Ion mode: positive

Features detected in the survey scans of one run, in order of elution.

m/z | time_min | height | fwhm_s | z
274.965 | 1.76 | 5.3e3 | 49 | -
204.045 | 1.77 | 4.6e3 | 23 | -
262.163 | 1.77 | 3.9e3 | 3 | -
334.026 | 1.77 | 3.6e3 | 3 | 2
275.987 | 1.77 | 3.6e3 | 25 | -
138.049 | 1.77 | 2.5e3 | 4 | -
159.027 | 1.78 | 1.0e4 | 5 | -
293.075 | 1.78 | 6.9e3 | 3 | 1
250.080 | 1.78 | 4.3e3 | 8 | 1
282.903 | 1.79 | 2.7e3 | 5 | -
920.272 | 1.79 | 5.0e3 | 3 | 2
350.663 | 1.80 | 3.9e3 | 3 | -
263.928 | 1.80 | 3.4e3 | 22 | -
242.002 | 1.80 | 2.8e3 | 2 | -
279.092 | 1.80 | 5.5e3 | 32 | 1
236.989 | 1.80 | 3.1e3 | 6 | -
271.916 | 1.80 | 3.0e3 | 24 | -
279.910 | 1.81 | 2.4e3 | 3 | -
282.907 | 1.81 | 2.7e3 | 3 | -
218.974 | 1.81 | 2.5e3 | 3 | -
236.070 | 1.82 | 1.3e4 | 3 | -
297.108 | 1.82 | 9.0e3 | 3 | -
385.225 | 1.83 | 2.5e3 | 2 | -
319.637 | 1.83 | 4.4e3 | 3 | 2
246.206 | 1.83 | 3.5e3 | 2 | -
167.012 | 1.84 | 9.7e3 | 22 | -
192.065 | 1.84 | 9.5e3 | 3 | -
209.091 | 1.84 | 5.4e3 | 3 | -
146.058 | 1.84 | 5.4e3 | 3 | -
272.933 | 1.85 | 5.1e3 | 15 | -
239.966 | 1.85 | 4.6e3 | 3 | 1
603.258 | 1.85 | 3.4e3 | 3 | 1
174.052 | 1.85 | 3.0e3 | 4 | -
200.996 | 1.85 | 2.8e3 | 73 | -
258.979 | 1.85 | 2.5e3 | 3 | -
257.979 | 1.85 | 1.3e4 | 3 | -
239.969 | 1.85 | 4.9e3 | 5 | 1
321.107 | 1.85 | 3.3e3 | 2 | -
258.130 | 1.86 | 3.9e3 | 4 | -
254.997 | 1.86 | 3.5e3 | 2 | -
668.028 | 1.87 | 1.2e4 | 3 | -
334.518 | 1.87 | 7.3e3 | 2 | -
652.057 | 1.87 | 4.6e3 | 3 | -
383.011 | 1.87 | 4.0e3 | 2 | -
653.109 | 1.87 | 1.9e4 | 2 | -
355.038 | 1.87 | 1.8e4 | 2 | 2
112.050 | 1.87 | 1.6e4 | 3 | -
388.010 | 1.87 | 7.2e3 | 2 | 2
338.048 | 1.87 | 6.8e3 | 2 | 2
278.071 | 1.87 | 6.3e3 | 2 | -
691.058 | 1.87 | 5.5e3 | 3 | -
397.013 | 1.87 | 4.9e3 | 2 | -
478.105 | 1.87 | 4.8e3 | 2 | -
631.081 | 1.87 | 4.5e3 | 2 | -
330.058 | 1.87 | 3.5e3 | 5 | -
347.047 | 1.87 | 3.0e3 | 2 | -
367.562 | 1.87 | 2.9e3 | 2 | 1
675.084 | 1.87 | 2.9e3 | 2 | -
405.510 | 1.87 | 2.5e3 | 3 | -
556.002 | 1.88 | 4.3e3 | 2 | 1
375.549 | 1.88 | 3.6e3 | 2 | 2
124.087 | 1.88 | 3.1e3 | 25 | -
324.057 | 1.88 | 2.4e3 | 2 | -
669.105 | 1.88 | 1.3e4 | 2 | 1
153.041 | 1.88 | 1.2e4 | 2 | -
354.031 | 1.88 | 1.1e4 | 2 | 2
307.062 | 1.88 | 7.0e3 | 2 | -
335.059 | 1.88 | 4.0e3 | 2 | 2
247.167 | 1.88 | 3.7e3 | 3 | 1
252.110 | 1.88 | 3.6e3 | 4 | -
518.055 | 1.88 | 3.4e3 | 2 | 1
301.017 | 1.88 | 3.3e3 | 3 | -
464.079 | 1.88 | 3.2e3 | 3 | -
517.528 | 1.89 | 4.5e3 | 3 | -
490.567 | 1.89 | 3.4e3 | 2 | 2
992.293 | 1.89 | 3.0e3 | 4 | 2
498.553 | 1.89 | 1.2e4 | 2 | 2
264.075 | 1.89 | 4.6e3 | 4 | -
487.577 | 1.89 | 2.7e3 | 2 | 2
506.549 | 1.89 | 2.6e3 | 3 | 2
440.263 | 1.89 | 2.5e3 | 2 | -
254.161 | 1.90 | 5.4e3 | 3 | -
468.068 | 1.90 | 3.7e3 | 4 | 2
654.095 | 1.90 | 1.3e4 | 2 | 1
245.061 | 1.90 | 8.6e3 | 3 | -
487.039 | 1.90 | 5.3e3 | 3 | -
355.532 | 1.90 | 2.5e3 | 3 | -
267.029 | 1.91 | 1.4e4 | 3 | -
102.046 | 1.91 | 1.4e4 | 2 | -
333.991 | 1.91 | 1.3e4 | 3 | -
91.054 | 1.91 | 1.3e4 | 2 | 1
119.073 | 1.91 | 1.1e4 | 2 | -
131.049 | 1.91 | 1.0e4 | 1 | -
204.035 | 1.91 | 8.8e3 | 2 | -
188.067 | 1.91 | 8.8e3 | 2 | -
302.003 | 1.91 | 8.5e3 | 3 | -
279.092 | 1.91 | 7.5e3 | 9 | -
572.136 | 1.91 | 6.4e3 | 2 | -
453.063 | 1.91 | 6.4e3 | 2 | -
247.128 | 1.91 | 6.3e3 | 2 | -
